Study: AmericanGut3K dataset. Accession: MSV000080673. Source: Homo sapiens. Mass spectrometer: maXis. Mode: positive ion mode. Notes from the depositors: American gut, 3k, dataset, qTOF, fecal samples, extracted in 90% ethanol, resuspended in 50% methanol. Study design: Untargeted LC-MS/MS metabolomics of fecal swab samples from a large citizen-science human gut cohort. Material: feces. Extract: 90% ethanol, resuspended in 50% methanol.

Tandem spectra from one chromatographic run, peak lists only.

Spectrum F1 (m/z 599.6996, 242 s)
strong (>30%): 89.0580 133.0850 177.1136 215.1279
medium (5-30%): 80.0542 87.0441 131.0701 155.0985 197.1149 216.1301 221.1376 232.1330 243.1566 254.1425 259.1532 303.1823 567.3364 585.3474

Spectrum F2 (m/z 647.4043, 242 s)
strong (>30%): 215.1270 647.4031
medium (5-30%): 89.0595 133.0855 177.1122 216.1304 241.1413 259.1537 303.1785 611.3665 629.3774 630.3776
weak (<5%): 197.1196 285.1712 347.2049 612.3713

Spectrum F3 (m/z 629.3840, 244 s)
strong (>30%): 89.0580 133.0854 177.1110 215.1275 611.3657
medium (5-30%): 87.0424 117.0934 124.0812 146.0954 155.1009 166.0875 168.1043 188.1091 199.1259 221.1454 265.1594 612.3901 625.0465

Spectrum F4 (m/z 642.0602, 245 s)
strong (>30%): 89.0590 124.0804 133.0856 177.1121 215.1272 221.1390
medium (5-30%): 80.0537 103.0415 117.0890 243.1546 303.1852 331.2071 383.7482 563.4688 634.7417 635.0638 637.0542 640.4057

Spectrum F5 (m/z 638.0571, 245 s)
strong (>30%): 89.0585 133.0830 164.1044 177.1116 190.1187
medium (5-30%): 80.0546 87.0410 117.0885 155.0980 168.1022 175.0936 233.0759 263.1418 320.1950 381.2033 582.3423 633.6469 635.3848

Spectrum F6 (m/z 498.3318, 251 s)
strong (>30%): 199.1323
medium (5-30%): 89.0592 109.1059 118.0935 133.0884 357.2313 359.1990 463.2687 463.2902 463.6600 498.3318
weak (<5%): 115.0735 175.0857 201.1408 276.1575 293.2129 307.2346 439.1783

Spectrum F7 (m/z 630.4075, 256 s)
strong (>30%): 133.0851 199.1333 630.4073
medium (5-30%): 87.0417 89.0583 102.0677 124.0787 175.0959 177.1125 200.1344 221.1446 229.1357 265.1676 279.8312 325.2128 375.2341 401.1806 595.3607

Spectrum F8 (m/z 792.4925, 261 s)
strong (>30%): 229.1454 792.4926
medium (5-30%): 87.0424 89.0580 125.0557 129.0547 133.0853 309.1231 355.2645 356.2566 436.2804 493.6806 508.0534 646.3359 755.9387 756.0585 761.1055 790.3889

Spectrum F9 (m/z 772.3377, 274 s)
strong (>30%): 193.0507 385.0937 429.1155 755.3157 772.3367
medium (5-30%): 87.0466 237.0713 259.0980 341.0586 349.1766 359.0758 412.1883 473.1431 529.3160 649.3702 756.3114 769.4247 770.4651

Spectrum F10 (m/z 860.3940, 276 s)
strong (>30%): 385.0950 429.1192 843.3598 860.3906
medium (5-30%): 89.0608 157.1058 193.0484 214.1077 237.0745 430.0554 430.1220 473.1414 474.1490 517.1764 538.1827 625.6195 675.6474 841.4885

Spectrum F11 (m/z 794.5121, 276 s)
strong (>30%): 133.0838 143.1060 177.1076 794.5005
medium (5-30%): 81.0697 144.0789 144.1104 193.0199 203.1431 429.1283 583.7234 606.3586 666.0789 761.0228 777.4728 791.2751 791.4318 792.5298

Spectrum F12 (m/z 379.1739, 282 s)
strong (>30%): 319.1503 379.1713
medium (5-30%): 83.0082 93.0719 135.1090 166.1363 177.1244 227.2015 237.1447 241.1713 259.1338 300.1801 301.1589 319.1027 320.1512 321.1679 363.0952 377.2201

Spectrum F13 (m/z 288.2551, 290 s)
strong (>30%): 288.2552
medium (5-30%): 119.0847 120.0646 151.1154 166.0802 169.1625 193.1377 202.1149 213.1492 242.2435 252.1640 254.9279 264.9079 265.9274 270.2240 271.1760
weak (<5%): 95.0846 209.1929

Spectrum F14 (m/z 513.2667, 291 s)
strong (>30%): 513.2676
medium (5-30%): 89.0587 133.0836 143.1048 166.0729 171.0948 214.8384 217.1291 259.2321 286.1047 322.7034 329.2338 384.2372 389.2213 433.8005 510.3108 510.5085 511.3274

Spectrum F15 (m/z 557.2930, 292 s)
strong (>30%): 117.0894 557.2928
medium (5-30%): 99.0820 115.0774 169.1263 171.1378 175.1356 216.1301 233.1768 234.1759 291.2212 293.1994 349.2098 521.3306 541.4028 542.3986 555.2397 555.2797

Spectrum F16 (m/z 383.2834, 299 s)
strong (>30%): 171.1376
medium (5-30%): 172.1416 365.2517

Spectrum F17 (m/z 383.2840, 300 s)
strong (>30%): 171.1380
medium (5-30%): 172.1405 365.2544

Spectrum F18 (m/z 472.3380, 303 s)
strong (>30%): 171.1377
medium (5-30%): 172.1411 453.3056 470.3323
weak (<5%): 133.0850 454.3083

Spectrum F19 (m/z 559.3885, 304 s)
strong (>30%): 171.1378
medium (5-30%): 89.0589 172.1411 541.3583 542.3635 559.3882
weak (<5%): 133.0857

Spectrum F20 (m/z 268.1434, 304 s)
strong (>30%): 268.1447
medium (5-30%): 161.0644 171.1383 196.0871 205.0962 251.0804
weak (<5%): 99.1196 119.0074 126.0438 147.9200 163.0276 172.1413 174.0734 183.0149 189.0473 207.0537 233.0680 234.0653

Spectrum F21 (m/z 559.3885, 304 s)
strong (>30%): 171.1377
medium (5-30%): 133.0852 172.1413 541.3584 542.3612 559.3881
weak (<5%): 89.0592 177.1116

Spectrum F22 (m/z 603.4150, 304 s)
strong (>30%): 171.1378
medium (5-30%): 89.0587 133.0856 172.1413 585.3842 586.3898 603.4152

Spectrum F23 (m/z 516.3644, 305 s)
strong (>30%): 171.1377
medium (5-30%): 172.1409 497.3322 514.3584
weak (<5%): 89.0584 133.0851 498.3365

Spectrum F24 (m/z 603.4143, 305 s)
strong (>30%): 171.1378
medium (5-30%): 89.0588 133.0856 172.1414 585.3851 586.3876 603.4146

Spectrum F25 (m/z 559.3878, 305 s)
strong (>30%): 171.1378
medium (5-30%): 133.0856 172.1413 541.3583 542.3618 559.3882
weak (<5%): 89.0590

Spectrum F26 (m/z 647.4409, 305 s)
strong (>30%): 171.1377
medium (5-30%): 89.0587 133.0851 172.1411 629.4108 647.4424
weak (<5%): 630.4136

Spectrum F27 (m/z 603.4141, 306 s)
strong (>30%): 171.1377
medium (5-30%): 89.0588 133.0849 172.1410 585.3845 586.3867 603.4139
weak (<5%): 177.1126

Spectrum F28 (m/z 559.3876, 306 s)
strong (>30%): 171.1377
medium (5-30%): 133.0855 172.1408 541.3583 542.3616 559.3873
weak (<5%): 89.0587

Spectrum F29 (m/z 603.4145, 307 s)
strong (>30%): 171.1379
medium (5-30%): 89.0588 133.0856 172.1412 585.3846 603.4153
weak (<5%): 586.3896

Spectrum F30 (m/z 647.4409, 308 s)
strong (>30%): 171.1378
medium (5-30%): 89.0586 133.0852 172.1412 629.4106 647.4395
weak (<5%): 177.1117 630.4127

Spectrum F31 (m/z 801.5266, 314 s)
strong (>30%): 411.2509
medium (5-30%): 412.2536 413.2637 799.5120 801.5377
weak (<5%): 414.2701 429.2625

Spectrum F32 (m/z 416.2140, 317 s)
strong (>30%): 119.0849
medium (5-30%): 120.0870 135.0779 391.1470 409.1602
weak (<5%): 129.0511 281.1707

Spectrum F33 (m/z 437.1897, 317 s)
strong (>30%): 437.1916
medium (5-30%): 196.1289 207.8203 209.1026 239.1809 277.0052 323.1951 390.8309 391.0991 391.1504 407.1090 409.1544 414.1693 415.1637 430.1350 431.1262 432.1214 433.2045

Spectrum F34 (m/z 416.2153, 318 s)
strong (>30%): 119.0852
medium (5-30%): 120.0895 135.0793 391.1478 409.1611
weak (<5%): 121.1033 133.0641 281.1382

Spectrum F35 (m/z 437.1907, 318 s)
strong (>30%): 437.1935
medium (5-30%): 121.0956 171.1346 277.0065 312.2383 330.7169 355.1240 391.1459 405.1664 409.1639 410.1635 412.1056 414.1629 430.1358 431.1368 432.1942 433.0847 433.1519

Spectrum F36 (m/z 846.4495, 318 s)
strong (>30%): 119.0852 415.2119
medium (5-30%): 131.0721 135.0789 155.0715 242.2864 281.1403 416.2116 432.2346 437.1943 473.2594 482.9602 539.3047 567.3445 732.3948 747.4572 771.5272 843.3595

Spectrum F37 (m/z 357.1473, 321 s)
strong (>30%): 357.1473
medium (5-30%): 93.0723 137.0981 147.0976 172.1517 175.1502 177.1626 179.1447 183.1191 192.0626 229.1994 240.9802 291.2591 315.1825 329.1317 332.1929 337.2500 341.2123

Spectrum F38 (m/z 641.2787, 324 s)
strong (>30%): 639.2996 641.2787
medium (5-30%): 89.0581 199.1469 259.1688 521.2334 581.2535
weak (<5%): 117.0708 157.0995 200.1493 257.1917 323.2605 461.2124 522.2462 579.2703 582.2562 638.4190 638.4474

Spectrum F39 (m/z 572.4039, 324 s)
strong (>30%): 185.1540 555.3632 572.4005
medium (5-30%): 117.0942 132.0929 133.0849 186.1576 257.1543 298.6942 455.2666 495.2611 509.2430 509.2775 556.3698 569.2621 569.3101 570.3038 570.3830

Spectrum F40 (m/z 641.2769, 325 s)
strong (>30%): 639.2994 641.2827
medium (5-30%): 129.0713 170.1085 185.1537 199.1486 200.1522 260.1703 269.2132 323.2607 330.2051 339.2511 520.2675 521.2398 579.2695 580.2970 581.2608 582.2557

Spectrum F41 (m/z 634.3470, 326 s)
strong (>30%): 131.0877 157.0988 199.1503 257.1889 259.1692 271.1704 317.2110 319.1986 319.2253 320.2349 497.2711 557.2982 559.2786 560.2735
medium (5-30%): 133.0794 141.0919 143.0821 558.2936

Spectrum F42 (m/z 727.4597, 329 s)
strong (>30%): 415.2822 416.2806
medium (5-30%): 133.0852 323.2604 324.2589 357.2788 413.2685 433.2993 693.4861 721.3322 724.3172 725.3326 725.4377
weak (<5%): 335.2227 358.2748 373.2803 410.3282 417.2903

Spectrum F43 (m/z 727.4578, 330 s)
strong (>30%): 413.2664 415.2839
medium (5-30%): 89.0596 133.0856 177.1109 191.0892 269.2151 321.2485 323.2633 358.2825 414.2694 416.2871 433.2935 434.2929 664.3088 722.3178 724.3243 725.3349

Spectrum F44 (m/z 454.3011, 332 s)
strong (>30%): 171.1378 454.2998
medium (5-30%): 172.1418 409.2835
weak (<5%): 430.1793

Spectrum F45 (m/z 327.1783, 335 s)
strong (>30%): 327.1781
weak (<5%): 91.0567 99.0413 99.0812 131.0681 138.0273 149.0453 149.1314 164.0235 167.1427 171.0207 177.1185 197.1071 268.8993 282.2829 291.1944 309.2082 324.9224

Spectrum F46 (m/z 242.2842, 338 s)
strong (>30%): 242.2857
medium (5-30%): 98.9701 99.1147 109.1008 117.0723 134.0707 169.1000 181.1591 209.0762 219.8707

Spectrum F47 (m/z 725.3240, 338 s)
strong (>30%): 133.0851 177.1126 183.1179 225.1612 226.1684 227.1963 285.1880 387.1434 545.2945 585.2965 607.2769 645.3044 646.3226 665.3147 666.3057 722.3600 723.3085 723.4401

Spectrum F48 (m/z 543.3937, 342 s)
strong (>30%): 199.1693
medium (5-30%): 200.1728 525.3635 526.3668 543.3937
weak (<5%): 89.0590 133.0855

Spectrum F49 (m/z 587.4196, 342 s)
strong (>30%): 199.1692
medium (5-30%): 133.0854 200.1725 569.3904 570.3927 587.4200
weak (<5%): 89.0588

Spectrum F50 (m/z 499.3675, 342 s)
strong (>30%): 199.1694
medium (5-30%): 200.1732 481.3382
weak (<5%): 89.0589 482.3387 499.3686

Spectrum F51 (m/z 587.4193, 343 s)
strong (>30%): 199.1690
medium (5-30%): 133.0852 200.1728 569.3904 570.3914 587.4192
weak (<5%): 89.0587

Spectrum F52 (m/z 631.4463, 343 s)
strong (>30%): 199.1693
medium (5-30%): 133.0851 200.1727 613.4164 631.4460
weak (<5%): 89.0585 614.4193

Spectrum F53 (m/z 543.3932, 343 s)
strong (>30%): 199.1690
medium (5-30%): 200.1727 525.3635 526.3663 543.3925
weak (<5%): 133.0853

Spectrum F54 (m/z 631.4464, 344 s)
strong (>30%): 199.1690
medium (5-30%): 89.0586 133.0853 200.1729 613.4152 614.4191 631.4452
weak (<5%): 177.1120

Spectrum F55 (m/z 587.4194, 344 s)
strong (>30%): 199.1692
medium (5-30%): 133.0855 200.1726 569.3893 587.4191
weak (<5%): 89.0588 570.3912

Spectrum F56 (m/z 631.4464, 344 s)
strong (>30%): 199.1693
medium (5-30%): 89.0590 133.0853 200.1724 613.4161 614.4199 631.4467

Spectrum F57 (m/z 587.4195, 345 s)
strong (>30%): 199.1691
medium (5-30%): 200.1727 569.3893 587.4187
weak (<5%): 89.0587 133.0852 570.3920

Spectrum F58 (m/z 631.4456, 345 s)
strong (>30%): 199.1691
medium (5-30%): 89.0583 133.0856 200.1728 613.4172 631.4446
weak (<5%): 177.1107 614.4202

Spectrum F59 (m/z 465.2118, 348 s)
strong (>30%): 199.1703 437.1927
medium (5-30%): 89.0555 153.1001 165.0887 173.1622 240.9860 271.1521 331.1770 401.1676 417.1465 419.1719 420.1803 435.1463 440.1491 442.2022 458.1686 460.2007

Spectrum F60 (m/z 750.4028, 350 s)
strong (>30%): 119.0860 133.0872 171.1138 253.1951 313.2179 373.2340 387.2554 401.1794 409.1747 419.1718 433.2568 437.1859 613.3234 650.4545 669.3745 671.3601 674.3350 750.4045
